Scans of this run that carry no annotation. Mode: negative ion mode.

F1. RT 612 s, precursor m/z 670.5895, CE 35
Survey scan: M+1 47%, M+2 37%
m/z (Th): 85.935, 242.087, 280.733, 462.282, 670.589
rel. int.: 4, 4, 5, 4, 100

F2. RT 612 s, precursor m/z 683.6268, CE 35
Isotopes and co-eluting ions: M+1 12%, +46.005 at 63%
m/z (Th): 113.055, 113.966, 168.881, 248.081, 268.728, 328.761, 379.374, 419.819, 505.318, 602.576, 636.620, 637.415, 637.622
rel. int.: 4, 3, 4, 4, 3, 4, 4, 4, 100, 4, 4, 49, 34

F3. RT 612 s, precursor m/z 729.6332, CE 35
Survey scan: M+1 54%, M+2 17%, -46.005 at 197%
m/z (Th): 82.568, 89.656, 93.804, 127.657, 138.777, 173.405, 210.870, 240.663, 245.868, 251.357, 526.105
rel. int.: 6, 7, 7, 6, 7, 100, 7, 7, 7, 7, 8

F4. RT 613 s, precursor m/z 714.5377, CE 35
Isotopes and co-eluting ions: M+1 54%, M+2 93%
m/z (Th): 89.957, 127.906, 177.156, 198.008, 198.965, 247.824, 265.074, 326.291, 494.926, 519.316, 560.001, 597.529, 668.412, 668.650
rel. int.: 22, 22, 22, 20, 21, 20, 25, 23, 27, 22, 23, 26, 40, 100

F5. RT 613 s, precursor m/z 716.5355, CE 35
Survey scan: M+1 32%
m/z (Th): 111.291, 128.003, 147.292, 147.301, 147.311, 147.321, 147.330, 147.339, 156.756, 173.399, 173.408, 201.727, 343.006, 432.557
rel. int.: 13, 14, 19, 22, 59, 24, 23, 14, 14, 26, 100, 15, 14, 14

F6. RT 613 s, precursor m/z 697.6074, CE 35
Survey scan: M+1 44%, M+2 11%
m/z (Th): 88.036, 150.989, 168.062, 349.333, 391.993, 454.684, 460.013, 515.213, 564.332, 624.837
rel. int.: 79, 83, 79, 82, 85, 88, 85, 100, 85, 97

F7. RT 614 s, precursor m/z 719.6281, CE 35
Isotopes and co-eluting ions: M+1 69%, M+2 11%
m/z (Th): 84.009, 99.004, 102.002, 213.786, 256.120, 363.072, 378.375, 419.268, 554.705, 627.523, 634.615, 655.555, 673.565
rel. int.: 54, 18, 16, 15, 17, 18, 20, 22, 19, 90, 45, 33, 100

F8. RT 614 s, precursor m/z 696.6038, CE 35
m/z (Th): 101.091, 126.023, 151.868, 238.061, 304.911, 486.863, 487.578, 536.661, 586.292, 586.991, 654.525
rel. int.: 74, 69, 75, 78, 94, 78, 80, 85, 88, 90, 100

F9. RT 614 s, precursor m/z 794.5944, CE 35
m/z (Th): 94.119, 100.933, 115.920, 115.924, 158.975, 159.875, 173.961, 260.981, 379.904, 427.491, 536.094, 562.433
rel. int.: 4, 56, 52, 9, 100, 7, 9, 9, 9, 9, 10, 9

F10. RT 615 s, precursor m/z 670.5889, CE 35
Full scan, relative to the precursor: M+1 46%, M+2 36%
m/z (Th): 98.998, 133.873, 189.105, 242.746, 303.291, 465.168, 574.266, 670.589
rel. int.: 10, 10, 9, 9, 9, 9, 11, 100

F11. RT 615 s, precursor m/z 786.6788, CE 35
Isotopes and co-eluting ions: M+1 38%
m/z (Th): 174.955, 178.018, 556.856, 570.508, 740.675
rel. int.: 24, 16, 19, 20, 100

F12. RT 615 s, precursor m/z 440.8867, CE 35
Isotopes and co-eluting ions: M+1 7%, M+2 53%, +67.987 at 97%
m/z (Th): 146.960, 149.948, 174.955, 199.795, 217.130, 224.945, 266.245, 303.080, 304.913, 354.266, 358.718
rel. int.: 30, 4, 100, 4, 4, 4, 4, 4, 81, 4, 4

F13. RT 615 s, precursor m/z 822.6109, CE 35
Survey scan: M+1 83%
m/z (Th): 97.999, 98.128, 146.049, 180.090, 202.883, 215.202, 394.219, 580.364, 589.386
rel. int.: 54, 55, 70, 76, 89, 89, 93, 100, 96

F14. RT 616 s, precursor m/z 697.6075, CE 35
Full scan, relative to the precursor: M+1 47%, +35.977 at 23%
m/z (Th): 89.064, 125.115, 127.061, 129.932, 174.956, 188.189, 208.057, 208.846, 291.976, 327.761, 426.850, 577.283
rel. int.: 79, 74, 76, 77, 77, 87, 84, 83, 81, 87, 100, 76

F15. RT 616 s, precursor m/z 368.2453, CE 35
m/z (Th): 66.070, 148.162, 191.779, 224.077, 246.944, 289.826, 292.108, 292.915, 296.097, 324.092, 332.963
rel. int.: 30, 36, 36, 51, 37, 38, 32, 38, 79, 100, 35

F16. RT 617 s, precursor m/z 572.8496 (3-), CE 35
m/z (Th): 147.300, 147.309, 147.318, 164.926, 173.404, 174.955, 232.913, 242.942, 300.901, 368.888, 436.877, 526.336, 982.423, 1337.319
rel. int.: 23, 44, 23, 62, 100, 62, 51, 35, 42, 67, 20, 28, 20, 20

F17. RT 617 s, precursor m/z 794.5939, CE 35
m/z (Th): 100.933, 112.984, 113.896, 114.992, 115.920, 122.130, 152.910, 158.974, 176.035, 268.080, 410.222, 453.354, 594.185, 605.654
rel. int.: 100, 47, 36, 35, 61, 39, 60, 79, 58, 62, 65, 59, 54, 58

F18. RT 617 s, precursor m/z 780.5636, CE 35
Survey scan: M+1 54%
m/z (Th): 99.076, 99.975, 125.065, 135.080, 235.020, 245.961, 255.840, 304.911, 310.960, 329.801, 596.461, 621.376
rel. int.: 30, 30, 38, 45, 47, 50, 49, 100, 59, 58, 54, 53

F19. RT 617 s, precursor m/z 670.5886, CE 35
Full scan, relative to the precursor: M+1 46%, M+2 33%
m/z (Th): 326.144, 344.152, 462.551, 623.509, 651.433, 670.590
rel. int.: 88, 87, 80, 100, 85, 94

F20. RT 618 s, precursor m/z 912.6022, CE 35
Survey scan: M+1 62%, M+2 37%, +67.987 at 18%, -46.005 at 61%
m/z (Th): 100.885, 107.080, 113.978, 134.096, 140.007, 144.086, 153.872, 218.990, 385.366, 424.174, 439.430, 743.631, 777.543, 867.599
rel. int.: 3, 4, 3, 4, 4, 4, 5, 5, 5, 6, 6, 6, 28, 100

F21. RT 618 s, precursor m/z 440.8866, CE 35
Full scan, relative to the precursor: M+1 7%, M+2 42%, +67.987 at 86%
m/z (Th): 79.105, 101.021, 146.960, 174.955, 219.268, 253.742, 304.913
rel. int.: 5, 4, 34, 100, 5, 6, 94

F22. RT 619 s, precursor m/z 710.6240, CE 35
m/z (Th): 103.989, 128.847, 129.909, 162.801, 166.925, 290.218, 319.676, 354.309, 469.381, 514.519, 546.251, 664.625
rel. int.: 79, 91, 81, 77, 100, 86, 84, 88, 87, 88, 93, 100

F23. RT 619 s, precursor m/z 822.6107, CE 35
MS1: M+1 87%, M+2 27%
m/z (Th): 130.162, 131.869, 162.015, 165.825, 553.376, 647.008
rel. int.: 58, 63, 67, 73, 100, 79

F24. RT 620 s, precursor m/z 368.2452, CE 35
m/z (Th): 94.953, 144.838, 199.046, 268.066, 296.096, 305.319, 324.091, 332.184
rel. int.: 26, 27, 54, 31, 43, 41, 100, 29

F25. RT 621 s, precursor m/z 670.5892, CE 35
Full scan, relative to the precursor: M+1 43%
m/z (Th): 143.061, 170.899, 191.973, 205.997, 225.881, 225.966, 238.207, 343.149, 355.973, 412.263, 452.474, 474.075, 497.988, 520.823
rel. int.: 68, 64, 71, 63, 62, 72, 67, 66, 77, 70, 100, 68, 75, 80

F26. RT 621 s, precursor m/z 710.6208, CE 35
m/z (Th): 108.888, 174.955, 435.267, 503.489, 661.700
rel. int.: 77, 100, 80, 73, 89

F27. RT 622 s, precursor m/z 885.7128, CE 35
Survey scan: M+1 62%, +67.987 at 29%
m/z (Th): 115.949, 123.914, 143.061, 242.786, 253.216, 281.247, 299.257, 305.054, 354.702, 370.904, 707.499, 814.973, 817.726, 885.712
rel. int.: 7, 8, 7, 11, 62, 34, 19, 10, 12, 10, 16, 11, 25, 100

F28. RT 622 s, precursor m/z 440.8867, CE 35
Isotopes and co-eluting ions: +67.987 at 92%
m/z (Th): 114.917, 146.960, 168.191, 174.955, 248.247, 289.037, 304.913
rel. int.: 4, 24, 4, 100, 5, 5, 88

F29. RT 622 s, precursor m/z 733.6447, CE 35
m/z (Th): 87.063, 96.910, 126.072, 142.988, 160.045, 162.032, 172.862, 174.955, 206.774, 355.964, 627.518, 687.432, 687.576
rel. int.: 6, 9, 9, 11, 12, 11, 11, 12, 13, 14, 100, 18, 95

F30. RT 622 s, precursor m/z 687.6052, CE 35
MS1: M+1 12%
m/z (Th): 138.072, 139.005, 299.809, 317.794, 486.477, 641.424
rel. int.: 67, 70, 66, 64, 76, 100

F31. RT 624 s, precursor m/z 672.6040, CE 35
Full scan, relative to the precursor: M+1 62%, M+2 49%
m/z (Th): 147.189, 149.887, 178.827, 188.014, 240.883, 337.826, 581.244
rel. int.: 90, 78, 100, 89, 82, 93, 84

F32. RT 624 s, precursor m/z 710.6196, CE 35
m/z (Th): 82.087, 112.986, 114.006, 138.818, 139.007, 139.850, 289.014, 307.288, 439.784, 463.879, 710.618
rel. int.: 38, 42, 43, 36, 45, 40, 39, 37, 49, 46, 100

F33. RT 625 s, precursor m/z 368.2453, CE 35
m/z (Th): 65.906, 116.074, 166.025, 177.821, 201.088, 224.076, 243.234, 254.958, 287.776, 290.257, 296.097, 324.091
rel. int.: 35, 35, 35, 40, 39, 56, 40, 38, 36, 46, 57, 100

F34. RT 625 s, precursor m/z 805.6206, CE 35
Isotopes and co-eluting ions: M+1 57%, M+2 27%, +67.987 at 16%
m/z (Th): 91.011, 100.933, 115.920, 132.955, 158.975, 160.822, 165.190, 212.251, 396.752, 486.428, 628.522, 629.521, 630.521, 762.618
rel. int.: 3, 81, 50, 4, 100, 6, 5, 5, 5, 6, 31, 36, 79, 65

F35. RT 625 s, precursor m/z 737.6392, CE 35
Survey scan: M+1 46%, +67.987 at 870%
m/z (Th): 96.946, 100.099, 183.905, 185.063, 201.989, 329.205, 416.201, 472.845, 495.969, 498.857, 648.719, 723.452
rel. int.: 40, 35, 58, 66, 63, 75, 88, 70, 74, 100, 86, 75

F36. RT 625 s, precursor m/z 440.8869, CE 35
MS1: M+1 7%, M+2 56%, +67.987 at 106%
m/z (Th): 78.046, 146.960, 174.955, 259.781, 304.913
rel. int.: 4, 32, 100, 4, 74

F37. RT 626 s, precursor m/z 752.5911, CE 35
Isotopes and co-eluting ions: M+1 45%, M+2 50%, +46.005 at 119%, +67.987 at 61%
m/z (Th): 93.933, 102.956, 106.883, 130.847, 144.050, 316.218, 368.081, 568.814, 622.903, 706.498, 732.906
rel. int.: 11, 100, 14, 17, 19, 23, 24, 28, 23, 28, 24

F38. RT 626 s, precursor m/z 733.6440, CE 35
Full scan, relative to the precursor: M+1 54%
m/z (Th): 84.008, 135.010, 153.018, 198.233, 200.182, 245.891, 374.418, 392.388, 447.799, 462.308, 555.333, 627.518, 648.629, 687.575
rel. int.: 42, 10, 10, 13, 12, 12, 13, 24, 14, 21, 14, 100, 38, 71

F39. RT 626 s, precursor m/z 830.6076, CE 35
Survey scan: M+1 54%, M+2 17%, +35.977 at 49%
m/z (Th): 112.985, 126.058, 128.079, 129.137, 138.855, 154.023, 172.923, 180.972, 193.025, 504.982, 794.559
rel. int.: 100, 7, 7, 8, 6, 8, 7, 14, 8, 12, 13

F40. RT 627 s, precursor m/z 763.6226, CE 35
m/z (Th): 112.985, 609.506, 627.518, 699.558, 701.537, 717.568
rel. int.: 17, 4, 100, 3, 8, 54

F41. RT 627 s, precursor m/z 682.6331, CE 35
m/z (Th): 119.117, 423.752, 459.469, 636.628
rel. int.: 30, 40, 39, 100

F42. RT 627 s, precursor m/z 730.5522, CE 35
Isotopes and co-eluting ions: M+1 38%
m/z (Th): 89.015, 128.122, 168.844, 375.238, 454.782, 462.288, 474.782, 489.329, 552.339, 594.386, 640.355, 655.927, 684.436
rel. int.: 5, 6, 7, 11, 5, 88, 6, 6, 81, 41, 6, 6, 100

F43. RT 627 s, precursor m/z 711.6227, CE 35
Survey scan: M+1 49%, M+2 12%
m/z (Th): 198.855, 263.058, 311.739, 344.127, 497.211, 634.153, 647.958, 660.886
rel. int.: 82, 84, 99, 76, 95, 93, 99, 100

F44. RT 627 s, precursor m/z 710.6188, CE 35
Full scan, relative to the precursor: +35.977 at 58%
m/z (Th): 174.089, 248.054, 275.889, 350.332, 459.549, 544.237
rel. int.: 86, 83, 98, 100, 92, 100

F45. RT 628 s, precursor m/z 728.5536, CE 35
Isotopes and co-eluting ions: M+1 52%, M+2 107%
m/z (Th): 259.024, 315.008, 451.247, 518.663, 542.215
rel. int.: 90, 91, 94, 98, 100

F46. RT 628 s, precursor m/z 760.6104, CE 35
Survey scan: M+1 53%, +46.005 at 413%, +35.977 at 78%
m/z (Th): 110.975, 119.960, 158.900, 160.926, 163.114, 214.956, 257.157, 341.697, 399.465, 461.312, 520.162, 628.522, 721.054, 760.611
rel. int.: 100, 4, 6, 4, 5, 5, 6, 5, 5, 5, 5, 9, 5, 6

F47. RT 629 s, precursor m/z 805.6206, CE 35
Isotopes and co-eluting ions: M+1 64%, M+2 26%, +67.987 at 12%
m/z (Th): 100.933, 115.920, 130.983, 158.975, 205.949, 338.903, 628.522, 629.523, 630.318, 630.523, 705.066, 744.614, 762.423, 762.618
rel. int.: 87, 47, 4, 100, 3, 3, 21, 20, 4, 38, 4, 4, 6, 51

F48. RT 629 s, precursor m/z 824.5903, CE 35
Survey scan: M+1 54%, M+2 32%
m/z (Th): 112.985, 118.965, 146.960, 162.119, 174.955, 265.290, 374.781, 406.281, 457.264, 607.832, 716.852, 762.507, 778.536, 816.593
rel. int.: 5, 5, 55, 4, 100, 5, 4, 5, 5, 5, 6, 6, 34, 5

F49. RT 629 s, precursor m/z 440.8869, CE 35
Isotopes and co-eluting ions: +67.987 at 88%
m/z (Th): 88.933, 94.883, 126.872, 146.960, 168.919, 174.955, 304.913, 353.178, 393.868
rel. int.: 4, 4, 4, 32, 5, 100, 83, 5, 4

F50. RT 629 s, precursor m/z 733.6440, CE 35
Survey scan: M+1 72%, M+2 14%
m/z (Th): 84.008, 112.086, 121.894, 129.133, 163.192, 291.714, 363.932, 392.388, 436.164, 440.832, 627.518, 648.627, 687.576, 702.691
rel. int.: 42, 6, 8, 7, 10, 11, 9, 16, 11, 11, 90, 61, 100, 10

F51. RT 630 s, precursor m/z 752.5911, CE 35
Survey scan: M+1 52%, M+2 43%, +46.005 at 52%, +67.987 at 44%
m/z (Th): 89.036, 92.883, 97.857, 102.956, 136.021, 209.232, 250.143, 261.230, 275.809, 321.212, 404.441, 649.226, 649.576, 706.499
rel. int.: 8, 9, 10, 100, 13, 18, 16, 16, 17, 18, 16, 22, 18, 21

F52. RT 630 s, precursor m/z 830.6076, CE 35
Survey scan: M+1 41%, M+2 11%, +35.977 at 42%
m/z (Th): 94.877, 95.863, 112.985, 192.915, 206.807, 273.138, 302.192, 337.132, 456.079, 493.135, 509.395
rel. int.: 8, 7, 100, 11, 10, 12, 14, 14, 13, 13, 14

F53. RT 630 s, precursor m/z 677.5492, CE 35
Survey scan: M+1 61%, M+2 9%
m/z (Th): 96.882, 116.974, 128.899, 180.793, 325.188, 365.247, 389.247, 571.521, 583.407, 677.549
rel. int.: 1, 1, 1, 1, 1, 3, 4, 1, 1, 100

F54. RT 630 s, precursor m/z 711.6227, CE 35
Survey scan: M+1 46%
m/z (Th): 174.956, 217.228, 240.299, 304.915, 372.902, 383.346, 440.889, 485.205, 508.878, 512.248
rel. int.: 48, 18, 17, 100, 34, 19, 29, 19, 21, 19

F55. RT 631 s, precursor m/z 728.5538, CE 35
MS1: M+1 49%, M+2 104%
m/z (Th): 99.014, 117.098, 226.163, 434.674, 531.830, 591.411, 683.675
rel. int.: 82, 75, 100, 92, 90, 91, 96

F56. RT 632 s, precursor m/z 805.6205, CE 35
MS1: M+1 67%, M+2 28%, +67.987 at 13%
m/z (Th): 100.933, 115.920, 158.975, 174.786, 230.848, 251.868, 280.217, 302.763, 558.497, 627.519, 628.522, 629.521, 630.521, 762.618
rel. int.: 33, 17, 50, 5, 5, 5, 5, 5, 6, 7, 40, 48, 100, 58

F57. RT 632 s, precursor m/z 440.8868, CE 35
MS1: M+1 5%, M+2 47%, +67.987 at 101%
m/z (Th): 76.080, 133.075, 146.960, 174.955, 292.085, 304.913, 317.136, 341.121
rel. int.: 5, 5, 31, 100, 6, 93, 5, 5

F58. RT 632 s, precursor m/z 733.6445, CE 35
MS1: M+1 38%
m/z (Th): 84.008, 136.019, 138.141, 297.250, 315.173, 320.818, 347.218, 465.852, 468.251, 627.519, 648.628, 649.045, 687.430, 687.576
rel. int.: 11, 10, 9, 13, 11, 11, 13, 12, 13, 100, 13, 11, 24, 72

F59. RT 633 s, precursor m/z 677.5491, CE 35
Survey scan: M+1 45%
m/z (Th): 156.831, 222.010, 305.189, 365.247, 389.248, 407.251, 425.267, 527.526, 554.759, 677.549
rel. int.: 1, 1, 1, 4, 3, 1, 1, 1, 1, 100

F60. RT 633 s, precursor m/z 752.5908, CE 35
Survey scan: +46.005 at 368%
m/z (Th): 102.956, 102.992, 110.994, 133.016, 139.006, 228.736, 264.761, 302.801, 365.826, 381.392, 649.323, 696.460, 704.327, 706.500
rel. int.: 36, 34, 34, 41, 43, 50, 46, 49, 57, 51, 68, 56, 56, 100

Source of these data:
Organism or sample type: Homo sapiens
Mass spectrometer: Obitrap ID-X Tribrid
Decomposition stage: Skeletonised
Clinical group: deceased body donor
Method: HILIC, negative ESI, metabolomics
Material: tibial bone
Time: 790 days post-mortem
Title: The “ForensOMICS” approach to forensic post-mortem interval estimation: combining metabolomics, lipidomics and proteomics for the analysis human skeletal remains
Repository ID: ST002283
